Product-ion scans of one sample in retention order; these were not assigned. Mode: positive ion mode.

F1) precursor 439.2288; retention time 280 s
<pre>
* m/z 439.2299 intensiteit 1.000
* m/z 437.2513 intensiteit 0.094
* m/z 436.2800 intensiteit 0.110
* m/z 419.2808 intensiteit 0.149
* m/z 291.1597 intensiteit 0.094
* m/z 269.0154 intensiteit 0.096
* m/z 245.1408 intensiteit 0.093
* m/z 237.1167 intensiteit 0.093
* m/z 182.1031 intensiteit 0.091
* m/z 166.0558 intensiteit 0.098
* m/z 163.0737 intensiteit 0.093
* m/z 155.0898 intensiteit 0.091
* m/z 105.0693 intensiteit 0.112
* m/z 103.0550 intensiteit 0.091
</pre>

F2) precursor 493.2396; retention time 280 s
<pre>
* m/z 493.2433 intensiteit 1.000
* m/z 491.2971 intensiteit 0.184
* m/z 306.1411 intensiteit 0.108
* m/z 305.1353 intensiteit 0.312
* m/z 293.1765 intensiteit 0.126
* m/z 271.0913 intensiteit 0.104
* m/z 267.1253 intensiteit 0.105
* m/z 265.1749 intensiteit 0.108
* m/z 249.1088 intensiteit 0.729
* m/z 245.1337 intensiteit 0.126
* m/z 243.1408 intensiteit 0.129
* m/z 227.1404 intensiteit 0.155
* m/z 217.1470 intensiteit 0.142
* m/z 105.0678 intensiteit 0.141
</pre>

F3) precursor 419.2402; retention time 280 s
<pre>
* m/z 419.2386 intensiteit 1.000
* m/z 417.2255 intensiteit 0.096
* m/z 360.2235 intensiteit 0.109
* m/z 359.2190 intensiteit 0.076
* m/z 319.1435 intensiteit 0.133
* m/z 303.1484 intensiteit 0.077
* m/z 275.1499 intensiteit 0.105
* m/z 267.1539 intensiteit 0.075
* m/z 261.1469 intensiteit 0.124
* m/z 245.1399 intensiteit 0.124
* m/z 233.1152 intensiteit 0.101
* m/z 227.1302 intensiteit 0.124
* m/z 184.0754 intensiteit 0.095
* m/z 171.1000 intensiteit 0.080
</pre>

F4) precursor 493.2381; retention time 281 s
<pre>
* m/z 493.2396 intensiteit 1.000
* m/z 491.2966 intensiteit 0.403
* m/z 490.3176 intensiteit 0.176
* m/z 453.2963 intensiteit 0.134
* m/z 335.1819 intensiteit 0.153
* m/z 306.1338 intensiteit 0.131
* m/z 305.1377 intensiteit 0.215
* m/z 267.1216 intensiteit 0.143
* m/z 250.1079 intensiteit 0.136
* m/z 249.1087 intensiteit 0.540
* m/z 203.1450 intensiteit 0.139
* m/z 141.0894 intensiteit 0.122
* m/z 119.0871 intensiteit 0.119
* m/z 107.0476 intensiteit 0.156
</pre>

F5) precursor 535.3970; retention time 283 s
<pre>
* m/z 535.3937 intensiteit 1.000
* m/z 533.3806 intensiteit 0.940
* m/z 533.3467 intensiteit 0.549
* m/z 533.3077 intensiteit 0.571
* m/z 517.3231 intensiteit 0.228
* m/z 517.3158 intensiteit 0.250
* m/z 417.2103 intensiteit 0.228
* m/z 277.1825 intensiteit 0.307
* m/z 251.1295 intensiteit 0.242
* m/z 193.1156 intensiteit 0.318
* m/z 184.0726 intensiteit 0.810
* m/z 125.0959 intensiteit 0.226
* m/z 120.0848 intensiteit 0.234
* m/z 107.0872 intensiteit 0.468
</pre>

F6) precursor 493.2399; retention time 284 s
<pre>
* m/z 493.2422 intensiteit 1.000
* m/z 491.2914 intensiteit 0.109
* m/z 490.3322 intensiteit 0.061
* m/z 419.2752 intensiteit 0.060
* m/z 307.0892 intensiteit 0.045
* m/z 292.1653 intensiteit 0.043
* m/z 289.1379 intensiteit 0.044
* m/z 249.1089 intensiteit 0.071
* m/z 235.1384 intensiteit 0.046
* m/z 187.1143 intensiteit 0.057
* m/z 163.1071 intensiteit 0.075
* m/z 107.0834 intensiteit 0.066
* m/z 105.0674 intensiteit 0.049
* m/z 97.0666 intensiteit 0.053
</pre>

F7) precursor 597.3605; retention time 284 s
<pre>
* m/z 597.3610 intensiteit 1.000
* m/z 595.3422 intensiteit 0.161
* m/z 595.2861 intensiteit 0.077
* m/z 410.2564 intensiteit 0.107
* m/z 409.2571 intensiteit 0.236
* m/z 379.2094 intensiteit 0.110
* m/z 370.1384 intensiteit 0.057
* m/z 353.2306 intensiteit 0.306
* m/z 290.1498 intensiteit 0.065
* m/z 275.1232 intensiteit 0.063
* m/z 193.1106 intensiteit 0.062
* m/z 171.1045 intensiteit 0.062
* m/z 161.0977 intensiteit 0.063
* m/z 109.0652 intensiteit 0.062
</pre>

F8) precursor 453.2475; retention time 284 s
<pre>
* m/z 453.2455 intensiteit 1.000
* m/z 451.2623 intensiteit 0.671
* m/z 290.2119 intensiteit 0.231
* m/z 245.0827 intensiteit 0.340
* m/z 209.1171 intensiteit 0.383
* m/z 205.0941 intensiteit 0.228
* m/z 203.0743 intensiteit 0.163
* m/z 194.1158 intensiteit 0.171
* m/z 181.1252 intensiteit 0.204
* m/z 148.1741 intensiteit 0.177
* m/z 128.0611 intensiteit 0.201
* m/z 123.8322 intensiteit 0.171
* m/z 121.0997 intensiteit 0.166
* m/z 65.8857 intensiteit 0.158
</pre>

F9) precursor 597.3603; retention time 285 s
<pre>
* m/z 597.3588 intensiteit 1.000
* m/z 595.3434 intensiteit 0.215
* m/z 594.3802 intensiteit 0.110
* m/z 493.2608 intensiteit 0.084
* m/z 409.2529 intensiteit 0.236
* m/z 407.2509 intensiteit 0.093
* m/z 354.2273 intensiteit 0.086
* m/z 353.2286 intensiteit 0.193
* m/z 211.0932 intensiteit 0.084
* m/z 193.1207 intensiteit 0.098
* m/z 181.0824 intensiteit 0.083
* m/z 125.0948 intensiteit 0.086
* m/z 121.0624 intensiteit 0.099
* m/z 107.0875 intensiteit 0.095
</pre>

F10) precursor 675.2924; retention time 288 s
<pre>
* m/z 673.3679 intensiteit 0.219
* m/z 417.2748 intensiteit 0.140
* m/z 361.2003 intensiteit 0.135
* m/z 350.1423 intensiteit 0.334
* m/z 349.1934 intensiteit 0.192
* m/z 349.1403 intensiteit 1.000
* m/z 345.2118 intensiteit 0.146
* m/z 336.2229 intensiteit 0.197
* m/z 335.2188 intensiteit 0.710
* m/z 309.1495 intensiteit 0.162
* m/z 277.1858 intensiteit 0.138
* m/z 227.1280 intensiteit 0.143
* m/z 162.0679 intensiteit 0.156
* m/z 131.0880 intensiteit 0.148
</pre>

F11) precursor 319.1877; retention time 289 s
<pre>
* m/z 319.1877 intensiteit 1.000
* m/z 317.2068 intensiteit 0.329
* m/z 317.1689 intensiteit 0.196
* m/z 213.1454 intensiteit 0.141
* m/z 208.1210 intensiteit 0.124
* m/z 203.0994 intensiteit 0.205
* m/z 190.0973 intensiteit 0.116
* m/z 186.1371 intensiteit 0.130
* m/z 185.1049 intensiteit 0.114
* m/z 166.0841 intensiteit 0.126
* m/z 146.1068 intensiteit 0.118
* m/z 133.0665 intensiteit 0.120
* m/z 111.0428 intensiteit 0.116
* m/z 101.0223 intensiteit 0.110
</pre>

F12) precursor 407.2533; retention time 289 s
<pre>
* m/z 407.2499 intensiteit 0.270
* m/z 405.2710 intensiteit 0.125
* m/z 392.2291 intensiteit 0.105
* m/z 391.2492 intensiteit 0.096
* m/z 389.2439 intensiteit 0.379
* m/z 349.1997 intensiteit 0.108
* m/z 316.1456 intensiteit 0.090
* m/z 257.0427 intensiteit 0.133
* m/z 193.1556 intensiteit 0.084
* m/z 133.0986 intensiteit 0.125
* m/z 122.0437 intensiteit 0.143
* m/z 121.0392 intensiteit 1.000
* m/z 111.0455 intensiteit 0.197
* m/z 101.0591 intensiteit 0.115
</pre>

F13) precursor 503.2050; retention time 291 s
<pre>
* m/z 501.2921 intensiteit 0.520
* m/z 307.1326 intensiteit 0.502
* m/z 294.1225 intensiteit 0.566
* m/z 293.1181 intensiteit 0.714
* m/z 265.1198 intensiteit 0.730
* m/z 251.0705 intensiteit 1.000
* m/z 235.0791 intensiteit 0.924
* m/z 207.0652 intensiteit 0.520
* m/z 192.0737 intensiteit 0.544
* m/z 180.0756 intensiteit 0.636
* m/z 177.0551 intensiteit 0.517
* m/z 167.0721 intensiteit 0.429
* m/z 132.0573 intensiteit 0.456
* m/z 107.0482 intensiteit 0.569
</pre>

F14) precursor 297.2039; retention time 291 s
<pre>
* m/z 237.0882 intensiteit 0.571
* m/z 231.0800 intensiteit 0.255
* m/z 219.0805 intensiteit 0.983
* m/z 211.0751 intensiteit 1.000
* m/z 202.0824 intensiteit 0.252
* m/z 199.0774 intensiteit 0.602
* m/z 198.0665 intensiteit 0.281
* m/z 194.0703 intensiteit 0.427
* m/z 191.0867 intensiteit 0.368
* m/z 189.0677 intensiteit 0.399
* m/z 181.0645 intensiteit 0.380
* m/z 178.0812 intensiteit 0.323
* m/z 165.0679 intensiteit 0.465
* m/z 153.0726 intensiteit 0.300
</pre>

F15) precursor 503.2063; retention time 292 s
<pre>
* m/z 501.3155 intensiteit 0.575
* m/z 307.1322 intensiteit 0.664
* m/z 293.1175 intensiteit 0.626
* m/z 265.1224 intensiteit 0.807
* m/z 251.0692 intensiteit 0.745
* m/z 235.0742 intensiteit 0.973
* m/z 223.0787 intensiteit 0.778
* m/z 192.0785 intensiteit 0.556
* m/z 180.0773 intensiteit 0.932
* m/z 179.0717 intensiteit 0.683
* m/z 177.0575 intensiteit 0.558
* m/z 167.0695 intensiteit 1.000
* m/z 163.0401 intensiteit 0.816
* m/z 107.0496 intensiteit 0.846
</pre>

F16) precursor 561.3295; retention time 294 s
<pre>
* m/z 559.3267 intensiteit 1.000
* m/z 505.3145 intensiteit 0.426
* m/z 448.2690 intensiteit 0.312
* m/z 445.2519 intensiteit 0.453
* m/z 419.2441 intensiteit 0.432
* m/z 363.2160 intensiteit 0.342
* m/z 335.1852 intensiteit 0.318
* m/z 319.1878 intensiteit 0.315
* m/z 267.1586 intensiteit 0.360
* m/z 245.1343 intensiteit 0.360
* m/z 227.1300 intensiteit 0.504
* m/z 193.1242 intensiteit 0.309
* m/z 147.0808 intensiteit 0.303
* m/z 125.0944 intensiteit 0.345
</pre>

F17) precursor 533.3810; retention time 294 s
<pre>
* m/z 533.3822 intensiteit 1.000
* m/z 531.3600 intensiteit 0.862
* m/z 531.2971 intensiteit 0.336
* m/z 375.2325 intensiteit 0.195
* m/z 333.2000 intensiteit 0.233
* m/z 319.1889 intensiteit 0.343
* m/z 317.1755 intensiteit 0.207
* m/z 279.1527 intensiteit 0.209
* m/z 278.1736 intensiteit 0.186
* m/z 277.1780 intensiteit 0.271
* m/z 261.1313 intensiteit 0.198
* m/z 249.1107 intensiteit 0.198
* m/z 121.1068 intensiteit 0.217
* m/z 119.0889 intensiteit 0.229
</pre>

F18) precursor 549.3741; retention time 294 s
<pre>
* m/z 549.3752 intensiteit 1.000
* m/z 547.3578 intensiteit 0.472
* m/z 489.3188 intensiteit 0.057
* m/z 449.2846 intensiteit 0.062
* m/z 435.3115 intensiteit 0.048
* m/z 433.2909 intensiteit 0.059
* m/z 431.2705 intensiteit 0.109
* m/z 291.1994 intensiteit 0.049
* m/z 267.1552 intensiteit 0.057
* m/z 251.1446 intensiteit 0.051
* m/z 207.1037 intensiteit 0.060
* m/z 192.1083 intensiteit 0.050
* m/z 171.1087 intensiteit 0.051
* m/z 125.0932 intensiteit 0.056
</pre>

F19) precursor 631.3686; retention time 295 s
<pre>
* m/z 631.3617 intensiteit 0.720
* m/z 629.3826 intensiteit 0.694
* m/z 577.3256 intensiteit 0.548
* m/z 376.1960 intensiteit 0.516
* m/z 319.1963 intensiteit 0.510
* m/z 251.1219 intensiteit 0.478
* m/z 227.1295 intensiteit 1.000
* m/z 173.1005 intensiteit 0.478
* m/z 171.1001 intensiteit 0.930
* m/z 147.1206 intensiteit 0.510
* m/z 145.0983 intensiteit 0.644
* m/z 123.0875 intensiteit 0.542
* m/z 109.1014 intensiteit 0.516
* m/z 97.0985 intensiteit 0.510
</pre>

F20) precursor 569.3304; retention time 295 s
<pre>
* m/z 569.3320 intensiteit 1.000
* m/z 567.3475 intensiteit 0.815
* m/z 567.3031 intensiteit 0.252
* m/z 566.3901 intensiteit 0.196
* m/z 467.2724 intensiteit 0.189
* m/z 410.2173 intensiteit 0.208
* m/z 409.2195 intensiteit 0.406
* m/z 381.2281 intensiteit 0.337
* m/z 293.2082 intensiteit 0.199
* m/z 247.2043 intensiteit 0.182
* m/z 227.1343 intensiteit 0.319
* m/z 171.1002 intensiteit 0.194
* m/z 159.1159 intensiteit 0.243
* m/z 123.0801 intensiteit 0.282
</pre>

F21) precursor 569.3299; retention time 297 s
<pre>
* m/z 569.3234 intensiteit 1.000
* m/z 567.3532 intensiteit 0.605
* m/z 567.3094 intensiteit 0.229
* m/z 566.3754 intensiteit 0.351
* m/z 409.2169 intensiteit 0.327
* m/z 267.1528 intensiteit 0.288
* m/z 243.1348 intensiteit 0.247
* m/z 227.1275 intensiteit 0.333
* m/z 211.0883 intensiteit 0.203
* m/z 185.1284 intensiteit 0.192
* m/z 171.0947 intensiteit 0.203
* m/z 163.1116 intensiteit 0.236
* m/z 125.0958 intensiteit 0.242
* m/z 107.0839 intensiteit 0.291
</pre>

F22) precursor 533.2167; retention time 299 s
<pre>
* m/z 531.3616 intensiteit 0.874
* m/z 531.2950 intensiteit 0.466
* m/z 337.1394 intensiteit 0.304
* m/z 333.2075 intensiteit 0.400
* m/z 323.1316 intensiteit 0.306
* m/z 295.1338 intensiteit 1.000
* m/z 227.1239 intensiteit 0.262
* m/z 217.0947 intensiteit 0.250
* m/z 181.0909 intensiteit 0.236
* m/z 177.0535 intensiteit 0.322
* m/z 167.0701 intensiteit 0.574
* m/z 163.0733 intensiteit 0.272
* m/z 145.0645 intensiteit 0.230
* m/z 135.0425 intensiteit 0.284
</pre>

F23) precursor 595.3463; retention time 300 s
<pre>
* m/z 595.3466 intensiteit 1.000
* m/z 593.3307 intensiteit 0.165
* m/z 495.2594 intensiteit 0.067
* m/z 410.2286 intensiteit 0.087
* m/z 407.2420 intensiteit 0.121
* m/z 353.2027 intensiteit 0.067
* m/z 351.2130 intensiteit 0.064
* m/z 311.2197 intensiteit 0.062
* m/z 267.1654 intensiteit 0.064
* m/z 227.1278 intensiteit 0.111
* m/z 193.1185 intensiteit 0.061
* m/z 171.1093 intensiteit 0.069
* m/z 149.0999 intensiteit 0.061
* m/z 119.0443 intensiteit 0.074
</pre>

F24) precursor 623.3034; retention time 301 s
<pre>
* m/z 623.3008 intensiteit 1.000
* m/z 621.3885 intensiteit 0.173
* m/z 620.4123 intensiteit 0.121
* m/z 620.3802 intensiteit 0.141
* m/z 620.3290 intensiteit 0.126
* m/z 437.2089 intensiteit 0.106
* m/z 435.1976 intensiteit 0.144
* m/z 422.2224 intensiteit 0.128
* m/z 227.1286 intensiteit 0.161
* m/z 211.0919 intensiteit 0.189
* m/z 209.0791 intensiteit 0.245
* m/z 201.1258 intensiteit 0.108
* m/z 159.1154 intensiteit 0.102
* m/z 109.1014 intensiteit 0.110
</pre>

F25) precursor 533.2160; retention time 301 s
<pre>
* m/z 533.2151 intensiteit 0.452
* m/z 531.3625 intensiteit 1.000
* m/z 531.2804 intensiteit 0.487
* m/z 337.1399 intensiteit 0.601
* m/z 323.1275 intensiteit 0.454
* m/z 295.1313 intensiteit 0.841
* m/z 197.0817 intensiteit 0.358
* m/z 191.1037 intensiteit 0.397
* m/z 191.0692 intensiteit 0.487
* m/z 177.0532 intensiteit 0.356
* m/z 167.0723 intensiteit 0.742
* m/z 163.0745 intensiteit 0.435
* m/z 149.0624 intensiteit 0.467
* m/z 133.0641 intensiteit 0.354
</pre>

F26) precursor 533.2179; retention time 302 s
<pre>
* m/z 533.2182 intensiteit 0.368
* m/z 531.3599 intensiteit 1.000
* m/z 531.2893 intensiteit 0.392
* m/z 337.1482 intensiteit 0.360
* m/z 333.1973 intensiteit 0.267
* m/z 323.1257 intensiteit 0.246
* m/z 319.1872 intensiteit 0.255
* m/z 295.1292 intensiteit 0.321
* m/z 209.0800 intensiteit 0.359
* m/z 192.0803 intensiteit 0.360
* m/z 191.0730 intensiteit 0.303
* m/z 189.0544 intensiteit 0.285
* m/z 167.0686 intensiteit 0.390
* m/z 149.0598 intensiteit 0.368
</pre>

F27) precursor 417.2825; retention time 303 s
<pre>
* m/z 417.2803 intensiteit 1.000
* m/z 415.2403 intensiteit 0.163
* m/z 401.0866 intensiteit 0.072
* m/z 399.2666 intensiteit 0.085
* m/z 362.1405 intensiteit 0.061
* m/z 333.1526 intensiteit 0.063
* m/z 261.1424 intensiteit 0.111
* m/z 243.0947 intensiteit 0.061
* m/z 211.0662 intensiteit 0.064
* m/z 194.9230 intensiteit 0.075
* m/z 185.1186 intensiteit 0.064
* m/z 147.1158 intensiteit 0.079
* m/z 123.1317 intensiteit 0.064
* m/z 107.0889 intensiteit 0.067
</pre>

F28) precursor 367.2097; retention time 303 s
<pre>
* m/z 367.2055 intensiteit 0.767
* m/z 365.2246 intensiteit 0.487
* m/z 322.1813 intensiteit 0.146
* m/z 268.2624 intensiteit 1.000
* m/z 199.0843 intensiteit 0.153
* m/z 181.1003 intensiteit 0.148
* m/z 173.0494 intensiteit 0.146
* m/z 130.0807 intensiteit 0.153
* m/z 123.0854 intensiteit 0.140
* m/z 107.0498 intensiteit 0.146
* m/z 105.0678 intensiteit 0.272
* m/z 105.0328 intensiteit 0.251
* m/z 93.0715 intensiteit 0.175
* m/z 91.0576 intensiteit 0.140
</pre>

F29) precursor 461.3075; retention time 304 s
<pre>
* m/z 461.3083 intensiteit 1.000
* m/z 459.2697 intensiteit 0.219
* m/z 445.2966 intensiteit 0.167
* m/z 374.3049 intensiteit 0.164
* m/z 349.1968 intensiteit 0.195
* m/z 270.1462 intensiteit 0.167
* m/z 245.1395 intensiteit 0.181
* m/z 233.1542 intensiteit 0.156
* m/z 231.0928 intensiteit 0.200
* m/z 227.1235 intensiteit 0.162
* m/z 195.1162 intensiteit 0.156
* m/z 171.1036 intensiteit 0.189
* m/z 157.1136 intensiteit 0.200
* m/z 127.0773 intensiteit 0.162
</pre>

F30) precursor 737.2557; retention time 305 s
<pre>
* m/z 737.2564 intensiteit 1.000
* m/z 735.4483 intensiteit 0.243
* m/z 533.3153 intensiteit 0.130
* m/z 495.3340 intensiteit 0.136
* m/z 469.2412 intensiteit 0.140
* m/z 437.1956 intensiteit 0.138
* m/z 367.2109 intensiteit 0.259
* m/z 337.2480 intensiteit 0.141
* m/z 335.1783 intensiteit 0.149
* m/z 233.0782 intensiteit 0.136
* m/z 217.0810 intensiteit 0.152
* m/z 195.1005 intensiteit 0.147
* m/z 184.0723 intensiteit 0.150
* m/z 175.1130 intensiteit 0.156
</pre>

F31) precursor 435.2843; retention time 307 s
<pre>
* m/z 433.2922 intensiteit 0.219
* m/z 433.2554 intensiteit 0.568
* m/z 418.2746 intensiteit 0.166
* m/z 417.2762 intensiteit 0.649
* m/z 376.2427 intensiteit 0.159
* m/z 324.2120 intensiteit 0.141
* m/z 261.2266 intensiteit 0.141
* m/z 249.1395 intensiteit 0.196
* m/z 239.1577 intensiteit 0.139
* m/z 174.0685 intensiteit 0.134
* m/z 135.1217 intensiteit 0.141
* m/z 122.0419 intensiteit 0.192
* m/z 121.0389 intensiteit 1.000
* m/z 105.0748 intensiteit 0.185
</pre>

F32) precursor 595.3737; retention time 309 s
<pre>
* m/z 595.3667 intensiteit 1.000
* m/z 593.3314 intensiteit 0.296
* m/z 552.3779 intensiteit 0.096
* m/z 409.2164 intensiteit 0.147
* m/z 407.1957 intensiteit 0.112
* m/z 391.2036 intensiteit 0.087
* m/z 377.2196 intensiteit 0.092
* m/z 353.1966 intensiteit 0.143
* m/z 351.1775 intensiteit 0.092
* m/z 324.1153 intensiteit 0.141
* m/z 291.1568 intensiteit 0.084
* m/z 225.1087 intensiteit 0.088
* m/z 171.0993 intensiteit 0.107
* m/z 145.1023 intensiteit 0.084
</pre>

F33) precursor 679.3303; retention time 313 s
<pre>
* m/z 679.3276 intensiteit 1.000
* m/z 677.3976 intensiteit 0.396
* m/z 491.2277 intensiteit 0.393
* m/z 349.1577 intensiteit 0.219
* m/z 337.2453 intensiteit 0.204
* m/z 225.1042 intensiteit 0.211
* m/z 211.0941 intensiteit 0.238
* m/z 209.1175 intensiteit 0.275
* m/z 193.1226 intensiteit 0.214
* m/z 191.1051 intensiteit 0.287
* m/z 184.0728 intensiteit 0.302
* m/z 181.0563 intensiteit 0.251
* m/z 109.1015 intensiteit 0.236
* m/z 95.0816 intensiteit 0.224
</pre>

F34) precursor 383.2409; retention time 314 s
<pre>
* m/z 279.2354 intensiteit 0.141
* m/z 245.0672 intensiteit 0.208
* m/z 237.0433 intensiteit 0.138
* m/z 218.0800 intensiteit 0.149
* m/z 201.1489 intensiteit 0.205
* m/z 193.1226 intensiteit 1.000
* m/z 177.1258 intensiteit 0.149
* m/z 171.1059 intensiteit 0.168
* m/z 148.0893 intensiteit 0.149
* m/z 133.0710 intensiteit 0.149
* m/z 123.0429 intensiteit 0.200
* m/z 111.9456 intensiteit 0.165
* m/z 107.0826 intensiteit 0.138
* m/z 106.9674 intensiteit 0.159
</pre>

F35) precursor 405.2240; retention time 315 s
<pre>
* m/z 405.2259 intensiteit 1.000
* m/z 403.2458 intensiteit 0.179
* m/z 402.2741 intensiteit 0.113
* m/z 365.1930 intensiteit 0.124
* m/z 255.1048 intensiteit 0.115
* m/z 254.1274 intensiteit 0.111
* m/z 247.1293 intensiteit 0.134
* m/z 235.1369 intensiteit 0.118
* m/z 209.1091 intensiteit 0.107
* m/z 204.0901 intensiteit 0.120
* m/z 183.0997 intensiteit 0.122
* m/z 177.0193 intensiteit 0.111
* m/z 143.0797 intensiteit 0.118
* m/z 110.0622 intensiteit 0.120
</pre>

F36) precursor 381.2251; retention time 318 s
<pre>
* m/z 295.1869 intensiteit 0.133
* m/z 245.1937 intensiteit 0.177
* m/z 207.1384 intensiteit 0.154
* m/z 179.1137 intensiteit 0.141
* m/z 175.1556 intensiteit 0.149
* m/z 165.0909 intensiteit 1.000
* m/z 153.1190 intensiteit 0.133
* m/z 149.0931 intensiteit 0.146
* m/z 133.0988 intensiteit 0.154
* m/z 131.0841 intensiteit 0.179
* m/z 129.0724 intensiteit 0.151
* m/z 109.1030 intensiteit 0.144
* m/z 108.0207 intensiteit 0.151
* m/z 60.0518 intensiteit 0.138
</pre>

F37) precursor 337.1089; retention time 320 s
<pre>
* m/z 337.1047 intensiteit 1.000
* m/z 218.1623 intensiteit 0.082
* m/z 197.0113 intensiteit 0.085
* m/z 179.0038 intensiteit 0.126
* m/z 169.9841 intensiteit 0.083
* m/z 165.9918 intensiteit 0.079
* m/z 160.9902 intensiteit 0.159
* m/z 158.1087 intensiteit 0.111
* m/z 147.9853 intensiteit 0.092
* m/z 139.0015 intensiteit 0.082
* m/z 109.0984 intensiteit 0.080
* m/z 107.0806 intensiteit 0.082
* m/z 105.0333 intensiteit 0.128
* m/z 64.0552 intensiteit 0.090
</pre>

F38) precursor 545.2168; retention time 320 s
<pre>
* m/z 543.3277 intensiteit 1.000
* m/z 453.1685 intensiteit 0.717
* m/z 447.2685 intensiteit 0.517
* m/z 431.2735 intensiteit 0.967
* m/z 385.2442 intensiteit 0.567
* m/z 363.2173 intensiteit 0.539
* m/z 337.1045 intensiteit 0.600
* m/z 273.1022 intensiteit 0.545
* m/z 265.1231 intensiteit 0.851
* m/z 233.1110 intensiteit 0.517
* m/z 207.0617 intensiteit 0.756
* m/z 192.0774 intensiteit 0.750
* m/z 165.1244 intensiteit 0.528
* m/z 131.0844 intensiteit 0.545
</pre>

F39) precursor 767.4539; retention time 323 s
<pre>
* m/z 767.4537 intensiteit 1.000
* m/z 765.4611 intensiteit 0.088
* m/z 579.3550 intensiteit 0.205
* m/z 437.2179 intensiteit 0.122
* m/z 411.2398 intensiteit 0.084
* m/z 381.2218 intensiteit 0.061
* m/z 353.2279 intensiteit 0.126
* m/z 337.1013 intensiteit 0.068
* m/z 335.2207 intensiteit 0.096
* m/z 227.1255 intensiteit 0.115
* m/z 211.0917 intensiteit 0.079
* m/z 171.0978 intensiteit 0.065
* m/z 125.0961 intensiteit 0.078
* m/z 107.0861 intensiteit 0.060
</pre>

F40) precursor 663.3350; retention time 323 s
<pre>
* m/z 663.3362 intensiteit 1.000
* m/z 661.4009 intensiteit 0.166
* m/z 476.2321 intensiteit 0.095
* m/z 475.2289 intensiteit 0.226
* m/z 438.2130 intensiteit 0.088
* m/z 437.2140 intensiteit 0.129
* m/z 351.2290 intensiteit 0.084
* m/z 349.2037 intensiteit 0.121
* m/z 337.0986 intensiteit 0.130
* m/z 250.1120 intensiteit 0.083
* m/z 249.1105 intensiteit 0.285
* m/z 227.1305 intensiteit 0.105
* m/z 163.1113 intensiteit 0.104
* m/z 111.0789 intensiteit 0.084
</pre>

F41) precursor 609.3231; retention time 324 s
<pre>
* m/z 609.3264 intensiteit 1.000
* m/z 607.3384 intensiteit 0.207
* m/z 606.3691 intensiteit 0.113
* m/z 606.3120 intensiteit 0.093
* m/z 438.2258 intensiteit 0.094
* m/z 437.2136 intensiteit 0.170
* m/z 422.2262 intensiteit 0.091
* m/z 421.2202 intensiteit 0.176
* m/z 399.2341 intensiteit 0.090
* m/z 337.0997 intensiteit 0.094
* m/z 249.1415 intensiteit 0.089
* m/z 231.0987 intensiteit 0.096
* m/z 211.0919 intensiteit 0.143
* m/z 184.0739 intensiteit 0.088
</pre>

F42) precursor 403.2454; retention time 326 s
<pre>
* m/z 403.2443 intensiteit 1.000
* m/z 385.2365 intensiteit 0.140
* m/z 313.1719 intensiteit 0.130
* m/z 293.1518 intensiteit 0.127
* m/z 249.1529 intensiteit 0.163
* m/z 211.0661 intensiteit 0.127
* m/z 199.0366 intensiteit 0.181
* m/z 181.1305 intensiteit 0.132
* m/z 172.0254 intensiteit 0.127
* m/z 145.0679 intensiteit 0.124
* m/z 120.0836 intensiteit 0.142
* m/z 112.0888 intensiteit 0.148
* m/z 105.0694 intensiteit 0.127
* m/z 99.0750 intensiteit 0.127
</pre>

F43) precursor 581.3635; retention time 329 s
<pre>
* m/z 581.3653 intensiteit 1.000
* m/z 579.4367 intensiteit 0.202
* m/z 579.3469 intensiteit 0.807
* m/z 578.3732 intensiteit 0.204
* m/z 393.2652 intensiteit 0.287
* m/z 363.2203 intensiteit 0.213
* m/z 337.2350 intensiteit 0.337
* m/z 337.1943 intensiteit 0.240
* m/z 279.1588 intensiteit 0.215
* m/z 267.1551 intensiteit 0.456
* m/z 265.1380 intensiteit 0.196
* m/z 193.1171 intensiteit 0.467
* m/z 133.1030 intensiteit 0.262
* m/z 125.0949 intensiteit 0.229
</pre>

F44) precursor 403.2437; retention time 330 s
<pre>
* m/z 403.2436 intensiteit 1.000
* m/z 375.2210 intensiteit 0.130
* m/z 355.2220 intensiteit 0.135
* m/z 297.3000 intensiteit 0.319
* m/z 296.3079 intensiteit 0.112
* m/z 296.2844 intensiteit 0.119
* m/z 294.2286 intensiteit 0.124
* m/z 247.1418 intensiteit 0.110
* m/z 239.2375 intensiteit 0.110
* m/z 218.1535 intensiteit 0.110
* m/z 196.2048 intensiteit 0.124
* m/z 159.0963 intensiteit 0.119
* m/z 98.9741 intensiteit 0.112
* m/z 93.0667 intensiteit 0.115
</pre>

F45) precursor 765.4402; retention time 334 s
<pre>
* m/z 765.4421 intensiteit 1.000
* m/z 763.4231 intensiteit 0.120
* m/z 762.4109 intensiteit 0.109
* m/z 579.3417 intensiteit 0.228
* m/z 577.3350 intensiteit 0.139
* m/z 439.2215 intensiteit 0.111
* m/z 351.2177 intensiteit 0.115
* m/z 307.1449 intensiteit 0.119
* m/z 227.1257 intensiteit 0.113
* m/z 211.0922 intensiteit 0.156
* m/z 184.0761 intensiteit 0.114
* m/z 147.1167 intensiteit 0.108
* m/z 125.0951 intensiteit 0.124
* m/z 123.0765 intensiteit 0.115
</pre>

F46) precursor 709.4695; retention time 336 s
<pre>
* m/z 709.4673 intensiteit 1.000
* m/z 707.3940 intensiteit 0.094
* m/z 706.3737 intensiteit 0.084
* m/z 430.3016 intensiteit 0.071
* m/z 333.2027 intensiteit 0.068
* m/z 331.1883 intensiteit 0.111
* m/z 317.2053 intensiteit 0.085
* m/z 291.1990 intensiteit 0.072
* m/z 267.1518 intensiteit 0.067
* m/z 259.1095 intensiteit 0.081
* m/z 217.1267 intensiteit 0.093
* m/z 173.0964 intensiteit 0.079
* m/z 170.1138 intensiteit 0.070
* m/z 165.0921 intensiteit 0.092
</pre>

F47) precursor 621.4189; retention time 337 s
<pre>
* m/z 621.4182 intensiteit 1.000
* m/z 619.3787 intensiteit 0.097
* m/z 619.3459 intensiteit 0.101
* m/z 618.3494 intensiteit 0.041
* m/z 594.2724 intensiteit 0.032
* m/z 405.2206 intensiteit 0.036
* m/z 403.2491 intensiteit 0.036
* m/z 353.2246 intensiteit 0.039
* m/z 258.1357 intensiteit 0.035
* m/z 184.0738 intensiteit 0.036
* m/z 144.1093 intensiteit 0.033
* m/z 143.0846 intensiteit 0.048
* m/z 125.0924 intensiteit 0.037
* m/z 64.8920 intensiteit 0.036
</pre>

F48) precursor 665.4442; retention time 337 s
<pre>
* m/z 665.4423 intensiteit 1.000
* m/z 663.4129 intensiteit 0.235
* m/z 663.3578 intensiteit 0.212
* m/z 662.4094 intensiteit 0.181
* m/z 552.7995 intensiteit 0.111
* m/z 549.3824 intensiteit 0.106
* m/z 547.3610 intensiteit 0.136
* m/z 475.3101 intensiteit 0.103
* m/z 335.1884 intensiteit 0.088
* m/z 261.1514 intensiteit 0.087
* m/z 240.2169 intensiteit 0.096
* m/z 227.1272 intensiteit 0.109
* m/z 149.1310 intensiteit 0.121
* m/z 105.0696 intensiteit 0.124
</pre>

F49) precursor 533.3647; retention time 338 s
<pre>
* m/z 533.3687 intensiteit 1.000
* m/z 531.3650 intensiteit 0.247
* m/z 470.2872 intensiteit 0.015
* m/z 443.3080 intensiteit 0.017
* m/z 401.2638 intensiteit 0.014
* m/z 375.2551 intensiteit 0.014
* m/z 343.2312 intensiteit 0.014
* m/z 279.1516 intensiteit 0.019
* m/z 278.1539 intensiteit 0.015
* m/z 261.1123 intensiteit 0.014
* m/z 249.1416 intensiteit 0.017
* m/z 223.1280 intensiteit 0.017
* m/z 221.1245 intensiteit 0.022
* m/z 191.0997 intensiteit 0.016
</pre>

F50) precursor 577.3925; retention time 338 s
<pre>
* m/z 577.3912 intensiteit 1.000
* m/z 575.3854 intensiteit 0.087
* m/z 575.3199 intensiteit 0.179
* m/z 449.2499 intensiteit 0.079
* m/z 421.2289 intensiteit 0.057
* m/z 375.2077 intensiteit 0.089
* m/z 335.2165 intensiteit 0.085
* m/z 325.2336 intensiteit 0.059
* m/z 299.1615 intensiteit 0.061
* m/z 291.1937 intensiteit 0.074
* m/z 279.1984 intensiteit 0.063
* m/z 276.1335 intensiteit 0.059
* m/z 267.1562 intensiteit 0.079
* m/z 171.1037 intensiteit 0.066
</pre>

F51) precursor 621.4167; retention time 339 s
<pre>
* m/z 621.4183 intensiteit 1.000
* m/z 619.3694 intensiteit 0.344
* m/z 437.2486 intensiteit 0.130
* m/z 381.2311 intensiteit 0.157
* m/z 377.2480 intensiteit 0.198
* m/z 337.2415 intensiteit 0.119
* m/z 337.0953 intensiteit 0.227
* m/z 321.2081 intensiteit 0.126
* m/z 171.0933 intensiteit 0.119
* m/z 165.0941 intensiteit 0.132
* m/z 155.0828 intensiteit 0.150
* m/z 135.0791 intensiteit 0.132
* m/z 133.0988 intensiteit 0.137
* m/z 111.0828 intensiteit 0.177
</pre>

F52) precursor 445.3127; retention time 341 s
<pre>
* m/z 445.3131 intensiteit 1.000
* m/z 443.2817 intensiteit 0.123
* m/z 443.2359 intensiteit 0.065
* m/z 417.2397 intensiteit 0.063
* m/z 257.1448 intensiteit 0.065
* m/z 251.1772 intensiteit 0.061
* m/z 237.1691 intensiteit 0.055
* m/z 187.1506 intensiteit 0.128
* m/z 184.0853 intensiteit 0.061
* m/z 177.0807 intensiteit 0.071
* m/z 163.1095 intensiteit 0.063
* m/z 121.1044 intensiteit 0.062
* m/z 106.0748 intensiteit 0.061
* m/z 61.0390 intensiteit 0.055
</pre>

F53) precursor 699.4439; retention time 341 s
<pre>
* m/z 699.4440 intensiteit 1.000
* m/z 697.4192 intensiteit 0.145
* m/z 696.3901 intensiteit 0.044
* m/z 695.4533 intensiteit 0.042
* m/z 512.3394 intensiteit 0.061
* m/z 511.3363 intensiteit 0.098
* m/z 457.2598 intensiteit 0.051
* m/z 425.2021 intensiteit 0.042
* m/z 407.1783 intensiteit 0.049
* m/z 213.1104 intensiteit 0.048
* m/z 189.0843 intensiteit 0.040
* m/z 181.1210 intensiteit 0.045
* m/z 171.1051 intensiteit 0.050
* m/z 151.1089 intensiteit 0.040
</pre>

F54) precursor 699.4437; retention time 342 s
<pre>
* m/z 699.4407 intensiteit 1.000
* m/z 697.4206 intensiteit 0.068
* m/z 681.4240 intensiteit 0.045
* m/z 511.3346 intensiteit 0.051
* m/z 493.3222 intensiteit 0.031
* m/z 420.3300 intensiteit 0.028
* m/z 405.2240 intensiteit 0.040
* m/z 365.1361 intensiteit 0.045
* m/z 355.1557 intensiteit 0.029
* m/z 345.2031 intensiteit 0.034
* m/z 227.1332 intensiteit 0.041
* m/z 155.1382 intensiteit 0.028
* m/z 151.1156 intensiteit 0.043
* m/z 119.0860 intensiteit 0.048
</pre>

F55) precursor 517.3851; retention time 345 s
<pre>
* m/z 517.3839 intensiteit 1.000
* m/z 515.3710 intensiteit 0.575
* m/z 515.2993 intensiteit 0.143
* m/z 514.6631 intensiteit 0.120
* m/z 399.2130 intensiteit 0.125
* m/z 319.2182 intensiteit 0.130
* m/z 315.1490 intensiteit 0.108
* m/z 307.1865 intensiteit 0.113
* m/z 201.1023 intensiteit 0.108
* m/z 172.1465 intensiteit 0.118
* m/z 160.0684 intensiteit 0.106
* m/z 121.0639 intensiteit 0.109
* m/z 120.0835 intensiteit 0.111
* m/z 69.9661 intensiteit 0.115
</pre>

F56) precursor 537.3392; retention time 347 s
<pre>
* m/z 537.3408 intensiteit 1.000
* m/z 535.3148 intensiteit 0.242
* m/z 534.3830 intensiteit 0.264
* m/z 519.3097 intensiteit 0.196
* m/z 347.2099 intensiteit 0.292
* m/z 293.2126 intensiteit 0.185
* m/z 275.2030 intensiteit 0.275
* m/z 267.1540 intensiteit 0.344
* m/z 227.1320 intensiteit 0.262
* m/z 193.1221 intensiteit 0.482
* m/z 177.1369 intensiteit 0.256
* m/z 151.1145 intensiteit 0.430
* m/z 151.0831 intensiteit 0.231
* m/z 105.0702 intensiteit 0.215
</pre>

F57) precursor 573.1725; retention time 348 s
<pre>
* m/z 573.1705 intensiteit 1.000
* m/z 571.4587 intensiteit 0.042
* m/z 571.3900 intensiteit 0.096
* m/z 571.3541 intensiteit 0.101
* m/z 559.3218 intensiteit 0.048
* m/z 554.3335 intensiteit 0.043
* m/z 399.2484 intensiteit 0.051
* m/z 386.2376 intensiteit 0.041
* m/z 385.2315 intensiteit 0.064
* m/z 305.2079 intensiteit 0.064
* m/z 293.2079 intensiteit 0.041
* m/z 291.1938 intensiteit 0.095
* m/z 233.0763 intensiteit 0.067
* m/z 145.1091 intensiteit 0.041
</pre>

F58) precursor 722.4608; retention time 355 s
<pre>
* m/z 720.4430 intensiteit 0.149
* m/z 563.3738 intensiteit 0.135
* m/z 381.1084 intensiteit 0.697
* m/z 380.2535 intensiteit 0.155
* m/z 379.2427 intensiteit 0.240
* m/z 377.2217 intensiteit 0.165
* m/z 366.1401 intensiteit 0.238
* m/z 365.1362 intensiteit 0.757
* m/z 313.2822 intensiteit 0.125
* m/z 307.1925 intensiteit 0.147
* m/z 185.0789 intensiteit 0.125
* m/z 184.0749 intensiteit 1.000
* m/z 124.9974 intensiteit 0.140
* m/z 109.1041 intensiteit 0.143
</pre>

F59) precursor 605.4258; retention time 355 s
<pre>
* m/z 605.4232 intensiteit 1.000
* m/z 603.3900 intensiteit 0.139
* m/z 602.3635 intensiteit 0.071
* m/z 428.2420 intensiteit 0.079
* m/z 394.1358 intensiteit 0.071
* m/z 366.1395 intensiteit 0.116
* m/z 365.1382 intensiteit 0.519
* m/z 267.1525 intensiteit 0.193
* m/z 264.1984 intensiteit 0.087
* m/z 261.1253 intensiteit 0.105
* m/z 246.0117 intensiteit 0.079
* m/z 209.0747 intensiteit 0.080
* m/z 165.0925 intensiteit 0.078
* m/z 145.1035 intensiteit 0.070
</pre>

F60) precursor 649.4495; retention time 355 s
<pre>
* m/z 649.4527 intensiteit 0.390
* m/z 647.4168 intensiteit 0.091
* m/z 646.3961 intensiteit 0.041
* m/z 491.3110 intensiteit 0.043
* m/z 368.1582 intensiteit 0.043
* m/z 367.1797 intensiteit 0.047
* m/z 366.1390 intensiteit 0.224
* m/z 365.1381 intensiteit 1.000
* m/z 327.1740 intensiteit 0.040
* m/z 307.1569 intensiteit 0.044
* m/z 305.1729 intensiteit 0.083
* m/z 305.1355 intensiteit 0.044
* m/z 258.0545 intensiteit 0.040
* m/z 78.9325 intensiteit 0.040
</pre>

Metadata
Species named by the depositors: Homo sapiens
Acquired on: maXis
Study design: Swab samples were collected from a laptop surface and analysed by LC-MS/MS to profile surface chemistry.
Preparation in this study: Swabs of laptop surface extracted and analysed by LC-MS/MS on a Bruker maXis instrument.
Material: laptop surface swab
Setting: laptop surface
Title: laptop v3
